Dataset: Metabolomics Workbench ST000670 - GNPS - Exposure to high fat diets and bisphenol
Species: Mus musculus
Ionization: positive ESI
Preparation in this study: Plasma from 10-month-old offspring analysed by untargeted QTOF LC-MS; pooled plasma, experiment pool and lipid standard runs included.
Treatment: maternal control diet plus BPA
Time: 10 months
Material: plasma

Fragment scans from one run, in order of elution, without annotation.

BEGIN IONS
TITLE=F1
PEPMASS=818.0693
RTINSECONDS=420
184.0729 17
186.0778 4
502.3279 5
506.3578 8
526.3284 5
677.5497 42
760.5811 7
784.5843 4
790.6153 12
791.6132 100
END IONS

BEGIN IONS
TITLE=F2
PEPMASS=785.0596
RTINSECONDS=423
184.0726 18
341.3045 20
627.5333 100
768.5543 7
END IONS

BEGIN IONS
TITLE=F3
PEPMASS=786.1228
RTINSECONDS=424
125.0000 7
184.0731 100
184.8635 5
184.9597 8
185.0658 7
185.1670 6
524.3702 7
784.0813 25
END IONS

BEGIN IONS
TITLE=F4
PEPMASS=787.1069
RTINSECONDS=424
124.9999 7
184.0730 100
185.0754 14
785.0805 6
END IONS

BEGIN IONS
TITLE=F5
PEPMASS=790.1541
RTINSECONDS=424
125.0000 4
184.0732 100
185.0761 27
186.0773 17
786.5989 10
787.6014 44
END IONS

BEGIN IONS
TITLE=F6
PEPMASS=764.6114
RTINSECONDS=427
184.0727 21
364.2605 1
389.3057 3
579.5347 8
604.5373 1
611.5361 15
623.5248 1
752.5544 20
764.6156 100
END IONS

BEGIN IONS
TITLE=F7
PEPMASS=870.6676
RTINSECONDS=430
184.0730 18
720.5892 29
812.6154 100
870.6649 24
END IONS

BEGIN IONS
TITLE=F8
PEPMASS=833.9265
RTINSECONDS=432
184.0729 96
629.5463 7
651.5309 27
775.5227 39
812.6138 100
813.6188 23
814.6217 6
END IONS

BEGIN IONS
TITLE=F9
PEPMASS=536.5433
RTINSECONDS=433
253.2701 9
264.2697 57
265.2713 100
266.2746 58
282.2823 10
283.2808 9
284.2824 8
506.5229 7
518.5200 17
518.5408 5
534.8225 5
END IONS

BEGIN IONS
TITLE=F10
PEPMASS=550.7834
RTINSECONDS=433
253.2716 7
264.2682 30
265.2714 48
266.2733 19
282.2863 4
283.2822 7
518.5145 13
536.5306 100
END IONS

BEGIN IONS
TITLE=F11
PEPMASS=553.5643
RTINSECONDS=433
252.2684 5
253.2720 4
264.2691 50
265.2725 52
282.2794 6
283.2824 7
517.5172 13
535.5270 100
END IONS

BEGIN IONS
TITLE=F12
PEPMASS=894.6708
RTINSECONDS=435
184.0731 21
836.6142 49
862.6316 100
894.6655 11
END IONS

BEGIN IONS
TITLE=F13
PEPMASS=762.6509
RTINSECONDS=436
125.0000 6
184.0734 100
184.9605 6
185.0698 5
760.1589 13
END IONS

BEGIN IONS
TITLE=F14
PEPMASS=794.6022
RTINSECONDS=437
184.0735 13
653.5515 63
785.6536 4
794.5923 100
END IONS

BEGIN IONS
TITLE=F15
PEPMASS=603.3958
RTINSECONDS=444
143.0159 13
329.2136 46
347.2251 5
515.4113 100
532.4398 24
END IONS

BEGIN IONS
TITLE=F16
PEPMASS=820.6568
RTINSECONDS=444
184.0732 100
679.5637 5
762.5980 32
793.6530 5
811.6060 12
811.6652 41
END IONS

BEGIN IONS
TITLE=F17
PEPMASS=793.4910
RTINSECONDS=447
184.0732 30
185.0762 5
787.6029 100
788.6186 4
END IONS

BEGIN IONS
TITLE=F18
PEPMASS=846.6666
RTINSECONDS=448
184.0729 13
788.6162 100
846.6647 21
END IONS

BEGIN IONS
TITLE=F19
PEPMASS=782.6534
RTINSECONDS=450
184.0732 100
264.2681 14
584.5766 8
602.5872 30
605.5493 43
641.5786 14
746.5757 28
764.6398 63
END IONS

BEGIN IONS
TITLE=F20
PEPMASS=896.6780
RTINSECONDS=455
184.0728 15
831.6919 29
838.6320 100
896.6840 20
END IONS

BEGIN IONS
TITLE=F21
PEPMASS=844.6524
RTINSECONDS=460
184.0725 16
313.2728 15
337.2733 16
575.5026 37
610.5389 15
646.6085 4
661.5536 6
664.6219 28
682.6329 57
785.5435 22
786.5967 100
END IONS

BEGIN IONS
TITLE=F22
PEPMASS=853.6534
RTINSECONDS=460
184.0727 12
185.0754 2
661.5551 1
664.6240 3
682.6313 4
785.5442 3
786.6005 12
794.5154 3
794.5949 1
844.6217 10
844.6700 6
850.9410 1
853.6497 100
END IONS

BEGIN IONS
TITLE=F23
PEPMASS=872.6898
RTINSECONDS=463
184.0732 18
639.5892 4
763.5833 7
814.6321 100
822.6409 66
END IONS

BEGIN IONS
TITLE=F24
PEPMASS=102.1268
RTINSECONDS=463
60.0478 100
60.0834 32
102.1290 98
END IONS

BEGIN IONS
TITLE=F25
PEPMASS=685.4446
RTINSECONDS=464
263.2354 4
337.2734 64
339.2894 68
601.5184 100
619.5292 24
636.5530 55
END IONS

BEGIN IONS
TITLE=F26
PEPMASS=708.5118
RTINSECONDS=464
337.2738 46
339.2898 49
495.2610 5
495.2927 6
551.3268 6
567.5682 10
601.5199 100
607.3898 23
619.5273 19
636.5524 59
663.4528 29
668.5112 7
685.4323 82
708.5090 75
END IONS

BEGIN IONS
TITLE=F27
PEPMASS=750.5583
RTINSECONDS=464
88.1132 11
184.0738 21
185.0772 6
186.0772 2
337.2721 5
339.2888 4
439.1997 2
495.2617 9
527.4682 1
551.3267 11
567.5613 5
601.5173 22
607.3890 11
609.5660 2
619.5314 6
636.5511 9
663.4535 19
667.2274 2
685.4331 19
708.2567 2
708.5081 31
708.5771 4
750.5560 100
END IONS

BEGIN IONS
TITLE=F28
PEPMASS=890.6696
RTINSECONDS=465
184.0739 21
776.5936 6
813.6830 8
824.6473 100
835.6674 15
836.6627 6
890.6607 56
END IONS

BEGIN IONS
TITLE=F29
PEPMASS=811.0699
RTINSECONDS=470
184.0731 100
185.0763 6
385.2761 19
420.3232 9
627.5881 9
628.5899 5
663.5706 7
751.5828 13
752.5796 8
787.6680 11
788.6157 6
788.6664 12
804.5909 86
END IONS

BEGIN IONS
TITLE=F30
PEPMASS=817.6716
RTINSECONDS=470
184.0730 69
185.0762 16
186.0779 15
627.5912 5
751.5767 5
752.5850 5
759.5682 11
810.6022 27
810.6499 16
811.6010 100
811.6580 27
813.6843 6
END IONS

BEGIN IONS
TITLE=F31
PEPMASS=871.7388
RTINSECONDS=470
184.0732 19
652.5994 18
776.5905 29
813.6840 100
835.6662 58
871.7355 12
END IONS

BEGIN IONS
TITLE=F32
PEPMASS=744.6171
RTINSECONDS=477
184.0729 36
413.2655 21
744.6232 100
END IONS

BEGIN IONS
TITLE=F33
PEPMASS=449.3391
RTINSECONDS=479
59.0626 100
449.3381 71
END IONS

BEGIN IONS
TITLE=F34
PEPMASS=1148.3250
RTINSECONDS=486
184.0738 68
783.6718 5
801.6832 100
1148.3246 18
END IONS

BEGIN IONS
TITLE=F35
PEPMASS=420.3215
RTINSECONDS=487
57.0731 16
71.0865 5
85.1137 11
147.1157 15
149.0248 40
150.0247 30
153.0923 8
171.1369 24
180.9556 68
184.0712 8
190.9619 34
216.9778 79
258.0447 50
261.1162 53
261.1302 20
264.2653 30
312.9843 22
313.0055 33
318.9804 44
325.0440 100
337.2193 23
385.3450 36
END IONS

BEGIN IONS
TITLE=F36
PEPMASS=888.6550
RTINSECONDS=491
184.0730 9
705.5768 7
801.6735 4
829.5777 8
866.6610 19
876.6820 82
888.6440 100
END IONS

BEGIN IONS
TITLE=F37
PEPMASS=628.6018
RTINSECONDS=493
262.2505 5
264.2691 8
553.4595 22
576.5300 53
579.5352 26
589.4671 16
589.5306 100
610.5922 7
628.5995 48
END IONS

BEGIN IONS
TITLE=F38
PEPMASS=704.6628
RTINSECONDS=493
59.0634 5
262.2538 27
264.2678 24
280.2660 7
282.2770 4
553.4627 5
589.5298 7
610.5881 9
628.6036 100
646.5388 5
646.6130 28
704.6666 17
END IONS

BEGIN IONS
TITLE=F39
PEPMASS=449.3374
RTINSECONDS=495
59.0623 16
149.0230 100
167.0331 9
279.1598 5
391.2859 18
449.3385 5
END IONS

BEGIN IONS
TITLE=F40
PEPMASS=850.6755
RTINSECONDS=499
184.0729 16
649.5166 3
789.5714 5
832.5967 76
850.6674 100
END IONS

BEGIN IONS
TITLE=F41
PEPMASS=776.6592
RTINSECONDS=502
184.0738 32
619.6017 62
760.5870 100
776.6530 53
END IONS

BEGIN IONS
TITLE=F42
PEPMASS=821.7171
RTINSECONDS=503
184.0736 13
638.6445 5
760.5792 5
762.6338 9
818.7087 100
821.7070 56
END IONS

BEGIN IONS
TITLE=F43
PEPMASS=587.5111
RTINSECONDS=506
59.0627 57
181.0871 3
233.1731 3
292.2181 3
398.3881 3
552.5045 5
570.3859 4
570.4330 2
587.5151 100
END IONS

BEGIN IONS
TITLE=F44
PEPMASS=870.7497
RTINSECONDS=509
184.0732 49
264.2695 19
614.6248 10
632.6358 36
671.6346 27
783.5734 6
794.6884 75
812.6134 100
812.6899 29
END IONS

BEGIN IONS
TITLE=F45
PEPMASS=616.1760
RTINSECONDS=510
175.1312 2
233.1773 1
283.2640 2
311.2955 1
313.2723 1
314.2723 1
478.3906 18
498.1422 1
557.1608 13
580.5409 2
581.5438 7
581.5763 1
599.4083 1
616.1760 100
END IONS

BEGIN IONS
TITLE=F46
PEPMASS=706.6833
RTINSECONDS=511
59.0628 13
252.2676 1
264.2689 17
282.2793 3
600.6081 1
612.6094 2
630.6167 17
648.6307 2
706.6818 100
END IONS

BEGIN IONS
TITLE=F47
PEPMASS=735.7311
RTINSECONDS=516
88.1127 31
184.0730 24
185.0758 5
264.2686 6
282.2786 8
339.2892 30
367.3215 30
369.3517 7
630.6180 21
631.5690 90
648.6219 8
648.6404 5
649.5822 6
666.6072 43
666.6491 6
735.7325 100
END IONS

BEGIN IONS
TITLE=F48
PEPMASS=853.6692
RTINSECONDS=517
184.0735 37
794.6265 6
829.7137 100
END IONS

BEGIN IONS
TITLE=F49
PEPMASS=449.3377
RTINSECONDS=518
59.0621 100
369.3496 32
449.3367 44
END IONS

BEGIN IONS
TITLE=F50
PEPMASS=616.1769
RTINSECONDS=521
312.3455 2
329.2147 3
337.2717 15
451.3563 2
515.3528 4
515.4163 5
557.2064 6
560.4745 8
589.5567 11
598.5897 1
607.3892 3
607.4222 5
607.4622 1
607.4866 3
607.5637 10
607.5952 4
607.6188 1
616.1779 100
END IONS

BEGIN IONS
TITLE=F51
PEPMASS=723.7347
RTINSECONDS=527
88.1123 20
369.3517 80
370.3553 100
618.6167 10
636.6303 5
670.5611 4
688.5737 8
690.6359 94
706.5836 6
723.7347 49
END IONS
